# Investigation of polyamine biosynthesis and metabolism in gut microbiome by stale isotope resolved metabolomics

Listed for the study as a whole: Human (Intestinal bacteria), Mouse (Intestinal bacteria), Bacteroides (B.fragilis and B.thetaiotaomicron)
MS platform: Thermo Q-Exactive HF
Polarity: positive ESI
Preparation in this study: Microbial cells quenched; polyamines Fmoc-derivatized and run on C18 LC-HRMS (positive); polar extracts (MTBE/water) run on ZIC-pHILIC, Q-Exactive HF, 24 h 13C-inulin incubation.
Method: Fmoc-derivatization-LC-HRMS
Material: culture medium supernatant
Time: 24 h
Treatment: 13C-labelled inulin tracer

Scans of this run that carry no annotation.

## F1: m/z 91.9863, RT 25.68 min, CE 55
# m/z,I
50.414,831
55.947,784
76.822,999

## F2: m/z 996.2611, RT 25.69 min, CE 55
# m/z,I
91.986,754
215.079,756
308.928,906
969.361,999

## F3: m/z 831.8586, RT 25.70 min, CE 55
# m/z,I
83.950,901
136.058,864
326.009,828
737.793,999

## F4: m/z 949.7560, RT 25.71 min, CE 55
# m/z,I
78.733,927
90.427,871
92.542,837
118.143,999
122.717,864
246.371,969

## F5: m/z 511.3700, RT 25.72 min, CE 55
# m/z,I
61.955,897
63.993,800
72.076,999
484.656,988

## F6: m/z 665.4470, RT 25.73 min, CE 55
# m/z,I
59.711,839
62.076,999
62.202,820
63.667,793
64.160,752
65.182,844
85.606,935
96.332,815
195.344,941
331.768,979
332.453,918

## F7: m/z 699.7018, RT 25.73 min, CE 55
# m/z,I
51.351,721
54.684,703
64.835,730
69.120,687
98.953,717
111.615,999
255.273,832
411.610,850

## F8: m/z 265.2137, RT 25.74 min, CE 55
# m/z,I
54.384,716
62.574,897
73.223,834
116.979,999
140.865,971
161.383,959

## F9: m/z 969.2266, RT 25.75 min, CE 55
# m/z,I
73.015,610
96.956,904
235.239,727
260.994,781
266.750,797
276.342,871
289.756,747
415.297,914
428.062,710
432.160,777
531.368,729
537.112,752
823.757,999

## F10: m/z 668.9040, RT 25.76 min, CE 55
# m/z,I
122.100,999
353.345,923
449.717,853
460.929,980
520.426,887

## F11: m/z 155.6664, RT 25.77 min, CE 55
# m/z,I
56.836,658
67.608,788
68.790,803
87.478,999
103.767,865
121.717,800

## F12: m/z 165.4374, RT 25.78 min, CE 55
# m/z,I
53.516,820
59.229,872
68.939,905
80.980,999
121.293,936

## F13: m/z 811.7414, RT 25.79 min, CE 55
# m/z,I
88.950,743
106.090,830
201.120,870
319.305,999

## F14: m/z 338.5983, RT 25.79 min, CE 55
# m/z,I
51.305,683
52.759,716
57.612,730
82.520,810
107.723,999
161.589,832
183.798,878

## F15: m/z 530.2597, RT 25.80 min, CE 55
# m/z,I
60.017,773
63.699,769
65.973,734
79.519,797
125.294,896
136.306,866
240.480,999
276.154,886
385.650,978

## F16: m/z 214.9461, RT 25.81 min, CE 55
# m/z,I
52.184,748
61.518,821
92.062,982
117.190,999

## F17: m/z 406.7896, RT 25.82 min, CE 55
# m/z,I
53.162,999
69.465,852
71.349,843

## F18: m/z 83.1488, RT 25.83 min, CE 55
# m/z,I
51.673,884
54.659,999
62.440,756
63.629,887
70.476,987
78.090,923

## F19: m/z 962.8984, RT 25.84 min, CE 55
# m/z,I
78.074,929
78.093,885
110.117,786
292.706,947
529.334,999
533.585,969
691.865,970
704.203,977

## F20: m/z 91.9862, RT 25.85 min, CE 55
# m/z,I
67.793,879
88.688,999

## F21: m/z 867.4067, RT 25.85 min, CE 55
# m/z,I
279.310,801
307.851,754
366.203,879
752.167,999

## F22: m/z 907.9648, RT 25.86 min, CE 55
# m/z,I
68.067,738
246.285,719
458.258,893
479.684,820
507.700,763
807.436,999

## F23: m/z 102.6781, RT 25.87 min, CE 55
# m/z,I
50.141,704
52.497,739
82.188,999
90.777,867
92.841,760

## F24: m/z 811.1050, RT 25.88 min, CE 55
# m/z,I
64.907,715
95.858,757
257.914,858
372.416,825
445.503,999

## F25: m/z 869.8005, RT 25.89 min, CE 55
# m/z,I
69.544,780
72.679,798
151.686,797
315.014,865
547.007,962
781.495,999

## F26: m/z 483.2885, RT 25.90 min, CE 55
# m/z,I
56.014,758
72.881,888
104.084,846
141.046,964
141.980,843
206.138,999
274.826,982

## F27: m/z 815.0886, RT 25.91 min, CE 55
# m/z,I
59.032,793
119.966,894
163.068,924
190.828,833
222.876,880
287.840,999
751.513,859

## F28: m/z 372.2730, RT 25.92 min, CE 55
# m/z,I
52.045,681
57.281,749
103.740,946
160.051,974
209.109,999

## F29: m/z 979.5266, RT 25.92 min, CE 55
# m/z,I
68.011,695
92.039,695
108.933,691
337.093,892
522.864,780
559.886,783
581.233,835
844.594,803
866.981,999
958.346,949

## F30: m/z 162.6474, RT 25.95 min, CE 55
# m/z,I
50.339,839
52.643,884
54.346,802
57.637,901
58.128,934
70.833,884
85.233,959
89.127,999
135.753,975

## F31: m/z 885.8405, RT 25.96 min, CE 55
# m/z,I
241.757,846
293.100,887
302.142,811
435.828,854
726.867,999
850.299,904

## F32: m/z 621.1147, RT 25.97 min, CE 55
# m/z,I
53.218,834
55.003,841
72.825,826
234.656,815
295.712,860
599.811,999

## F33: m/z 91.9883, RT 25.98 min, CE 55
# m/z,I
50.692,895
55.214,999
58.795,903
62.414,912
70.113,973
83.934,942

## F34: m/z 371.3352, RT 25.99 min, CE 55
# m/z,I
51.738,841
58.778,830
66.598,764
113.712,819
139.990,939
147.507,999
169.813,914
197.614,838
241.944,852

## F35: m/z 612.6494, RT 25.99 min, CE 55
# m/z,I
52.158,789
53.524,569
62.374,646
67.734,699
76.510,694
104.314,927
218.745,859
326.585,813
601.140,799
607.590,999

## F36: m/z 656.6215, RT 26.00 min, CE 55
# m/z,I
67.410,685
74.083,672
79.721,859
80.249,830
82.518,824
129.971,815
182.531,999
231.491,900
242.404,916
312.808,803

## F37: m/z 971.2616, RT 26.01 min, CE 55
# m/z,I
156.828,982
173.028,871
238.026,840
466.797,918
849.802,999

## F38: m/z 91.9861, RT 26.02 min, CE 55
# m/z,I
50.653,883
53.230,886
57.314,991
57.885,892
61.298,992
81.084,999

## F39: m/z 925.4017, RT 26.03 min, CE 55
# m/z,I
122.080,862
193.187,830
240.147,808
295.909,905
324.959,909
422.269,999
440.286,934
731.388,922

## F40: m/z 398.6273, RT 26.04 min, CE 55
# m/z,I
58.229,899
68.538,725
142.298,897
251.477,999
252.634,940

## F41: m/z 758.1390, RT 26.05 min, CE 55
# m/z,I
153.885,666
246.210,850
329.343,879
604.046,817
648.688,776
718.615,853
739.616,999

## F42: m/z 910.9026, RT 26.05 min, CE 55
# m/z,I
84.023,826
88.665,930
169.405,839
197.752,971
485.053,999
533.723,950

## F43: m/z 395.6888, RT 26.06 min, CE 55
# m/z,I
337.940,954
338.339,971
339.388,999
354.952,958

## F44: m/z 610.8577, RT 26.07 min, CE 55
# m/z,I
58.931,999
70.958,858
76.027,828
97.853,819
136.182,932
152.174,819
340.728,839
414.459,897
484.552,877

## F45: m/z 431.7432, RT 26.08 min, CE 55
# m/z,I
51.148,659
51.425,665
58.290,804
58.632,633
75.280,646
113.252,754
216.208,846
233.696,999
238.980,759
305.881,885

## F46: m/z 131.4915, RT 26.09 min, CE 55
# m/z,I
62.188,999
102.107,904
110.562,877
119.220,991

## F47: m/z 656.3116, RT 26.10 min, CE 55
# m/z,I
96.953,829
159.968,959
193.063,999
329.715,860

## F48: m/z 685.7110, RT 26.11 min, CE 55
# m/z,I
128.930,892
129.168,816
187.144,835
342.224,935
388.459,792
589.400,999
618.007,947
645.168,921

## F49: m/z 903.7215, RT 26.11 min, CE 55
# m/z,I
261.309,999
308.165,767
735.950,824
803.248,999
900.950,866

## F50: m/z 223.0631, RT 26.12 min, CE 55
# m/z,I
55.327,800
77.436,687
82.284,899
100.900,842
137.092,930
147.205,740
182.219,999

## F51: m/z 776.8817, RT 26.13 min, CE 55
# m/z,I
189.821,773
211.063,878
252.271,928
661.311,999
